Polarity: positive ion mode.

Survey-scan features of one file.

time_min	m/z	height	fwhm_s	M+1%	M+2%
4.66	341.130	3.5e2	3	-	-
4.66	538.216	2.5e2	3	-	-
4.66	323.121	2.4e2	3	-	-
4.66	520.178	1.5e2	3	43	-
4.66	468.222	1.1e2	3	-	-
4.66	358.132	9.6e1	4	-	-
4.67	757.177	2.9e2	3	33	14
4.68	787.189	2.0e2	3	46	-
4.69	147.039	1.5e2	3	-	-
4.72	463.109	6.3e2	3	-	-
4.73	463.112	5.6e2	4	-	-
4.74	449.095	3.8e2	4	-	-
4.74	831.217	9.8e1	3	40	-
4.75	655.170	1.1e2	4	42	-
4.76	339.066	2.6e2	5	22	-
4.78	321.053	2.4e2	3	-	-
4.85	802.204	5.2e3	3	23	5
4.85	823.181	1.3e2	4	-	-
4.85	805.199	9.1e1	3	-	-
4.86	741.182	3.5e3	3	38	10
4.86	177.051	1.2e2	5	-	-
4.87	331.069	1.0e3	2	21	-
4.87	493.119	9.7e2	3	27	6
4.88	772.193	5.1e3	4	23	6
4.88	825.112	1.1e2	4	-	-
4.88	1541.371	9.5e1	3	-	-
4.89	824.110	1.2e2	3	-	-
4.89	793.175	1.2e2	4	-	-
4.91	655.167	7.6e2	3	36	-
4.91	347.065	2.1e2	3	-	-
4.91	385.120	1.9e2	4	-	-
4.96	515.140	4.1e2	3	31	-
4.96	207.060	1.8e2	4	23	-
4.99	671.165	1.4e2	4	-	-
5.03	569.298	9.6e1	5	-	-
5.04	639.171	2.9e3	3	30	9
5.06	655.171	1.0e2	4	-	-
5.07	609.167	2.8e2	3	33	-
5.10	347.068	1.1e2	4	-	-
5.11	577.141	4.6e2	4	32	9
